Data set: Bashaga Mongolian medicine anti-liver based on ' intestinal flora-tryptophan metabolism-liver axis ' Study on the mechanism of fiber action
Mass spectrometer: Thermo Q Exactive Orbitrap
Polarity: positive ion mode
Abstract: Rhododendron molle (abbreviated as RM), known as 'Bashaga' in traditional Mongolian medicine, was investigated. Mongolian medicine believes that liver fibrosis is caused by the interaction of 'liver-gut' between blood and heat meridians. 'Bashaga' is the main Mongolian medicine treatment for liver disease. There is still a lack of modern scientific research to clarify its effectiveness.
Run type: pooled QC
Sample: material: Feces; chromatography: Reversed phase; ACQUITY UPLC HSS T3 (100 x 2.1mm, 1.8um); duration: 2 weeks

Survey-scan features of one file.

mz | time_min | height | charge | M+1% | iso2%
483.382 | 11.39 | 1.5e6 | 1 | 36 | -
578.512 | 11.39 | 1.3e6 | 1 | 38 | -
440.326 | 11.39 | 1.3e6 | - | - | -
453.334 | 11.39 | 1.0e6 | - | - | -
384.347 | 11.39 | 9.1e5 | 1 | 40 | -
626.483 | 11.39 | 7.5e5 | - | - | -
601.478 | 11.39 | 5.2e5 | - | - | -
397.348 | 11.39 | 5.2e5 | - | - | -
601.445 | 11.39 | 3.0e5 | - | - | -
111.067 | 11.39 | 2.9e5 | - | - | -
609.449 | 11.39 | 2.4e5 | - | - | -
591.460 | 11.42 | 2.1e6 | 1 | 40 | -
833.559 | 11.42 | 2.0e6 | - | - | -
556.530 | 11.42 | 2.0e6 | 1 | 29 | -
469.329 | 11.42 | 1.6e6 | - | - | -
611.464 | 11.42 | 1.5e6 | - | - | -
380.210 | 11.42 | 1.4e6 | - | - | -
614.447 | 11.42 | 1.3e6 | - | - | -
429.337 | 11.42 | 1.2e6 | - | - | -
419.352 | 11.42 | 1.1e6 | - | - | -
643.456 | 11.42 | 8.7e5 | - | - | -
587.410 | 11.42 | 6.3e5 | 1 | 42 | -
283.263 | 11.42 | 5.9e5 | - | - | -
689.496 | 11.42 | 5.6e5 | - | - | -
455.314 | 11.42 | 5.5e5 | - | - | -
371.240 | 11.42 | 5.2e5 | - | - | -
573.413 | 11.42 | 4.8e5 | - | - | -
395.331 | 11.42 | 4.4e5 | - | - | -
445.277 | 11.42 | 3.8e5 | - | - | -
490.389 | 11.42 | 3.3e5 | - | - | -
599.412 | 11.42 | 3.0e5 | - | - | -
603.461 | 11.42 | 3.0e5 | - | - | -
501.356 | 11.42 | 2.9e5 | - | - | -
621.471 | 11.42 | 2.5e5 | - | - | -
465.166 | 11.42 | 2.4e5 | - | - | -
623.465 | 11.42 | 2.3e5 | - | - | -
640.515 | 11.42 | 2.0e5 | - | - | -
789.533 | 11.46 | 1.4e6 | 1 | 48 | -
479.350 | 11.46 | 9.4e5 | 1 | 37 | -
455.335 | 11.46 | 8.8e5 | - | - | -
435.324 | 11.46 | 4.8e5 | - | - | -
427.320 | 11.46 | 3.3e5 | - | - | -
595.434 | 11.46 | 3.1e5 | - | - | -
376.260 | 11.46 | 2.4e5 | - | - | -
745.507 | 11.50 | 2.3e6 | - | - | -
631.491 | 11.50 | 1.8e6 | 1 | 40 | -
589.314 | 11.50 | 1.2e6 | - | - | -
584.358 | 11.50 | 1.1e6 | - | - | -
439.358 | 11.50 | 7.4e5 | - | - | -
462.463 | 11.50 | 6.2e5 | - | - | -
606.510 | 11.50 | 4.1e5 | - | - | -
243.084 | 11.50 | 2.5e5 | - | - | -
657.434 | 11.50 | 2.4e5 | - | - | -
591.498 | 11.50 | 2.4e5 | - | - | -
716.442 | 11.50 | 2.1e5 | - | - | -
422.275 | 11.50 | 2.0e5 | - | - | -
483.345 | 11.53 | 1.6e6 | - | - | -
701.480 | 11.53 | 1.6e6 | - | - | -
429.374 | 11.53 | 1.3e6 | 1 | 33 | -
645.412 | 11.53 | 1.3e6 | 1 | 45 | -
443.352 | 11.53 | 1.2e6 | 1 | 35 | -
447.347 | 11.53 | 1.1e6 | 1 | 35 | -
613.480 | 11.53 | 1.1e6 | 1 | 37 | -
457.331 | 11.53 | 6.6e5 | - | - | -
383.331 | 11.53 | 4.6e5 | - | - | -
594.481 | 11.53 | 4.4e5 | - | - | -
605.476 | 11.53 | 3.9e5 | - | - | -
562.519 | 11.53 | 3.6e5 | - | - | -
357.279 | 11.53 | 3.3e5 | - | - | -
671.485 | 11.53 | 3.2e5 | - | - | -
111.985 | 11.53 | 3.1e5 | - | - | -
409.310 | 11.53 | 3.1e5 | - | - | -
393.298 | 11.53 | 3.0e5 | - | - | -
585.450 | 11.53 | 2.9e5 | - | - | -
573.317 | 11.53 | 2.8e5 | - | - | -
309.242 | 11.53 | 2.7e5 | - | - | -
584.501 | 11.53 | 2.5e5 | - | - | -
369.352 | 11.53 | 2.5e5 | - | - | -
574.416 | 11.53 | 2.2e5 | - | - | -
291.232 | 11.53 | 2.1e5 | - | - | -
132.102 | 11.53 | 1.8e5 | - | - | -
675.481 | 11.53 | 1.5e5 | - | - | -
574.454 | 11.53 | 1.5e5 | - | - | -
284.295 | 11.57 | 1.6e6 | - | - | -
653.502 | 11.57 | 9.1e5 | - | - | -
415.357 | 11.57 | 6.3e5 | - | - | -
455.350 | 11.57 | 6.3e5 | - | - | -
544.509 | 11.57 | 2.6e5 | - | - | -
623.429 | 11.57 | 2.1e5 | - | - | -
620.488 | 11.57 | 1.7e5 | - | - | -
573.488 | 11.60 | 3.7e5 | - | - | -
432.769 | 11.60 | 2.0e5 | - | - | -
279.232 | 11.64 | 2.4e6 | 1 | 20 | -
520.421 | 11.64 | 1.9e6 | - | - | -
564.447 | 11.64 | 1.5e6 | - | - | -
569.402 | 11.64 | 1.5e6 | - | - | -
281.248 | 11.64 | 9.2e5 | - | - | -
309.279 | 11.64 | 7.9e5 | - | - | -
415.342 | 11.64 | 6.0e5 | - | - | -
261.222 | 11.64 | 4.2e5 | - | - | -
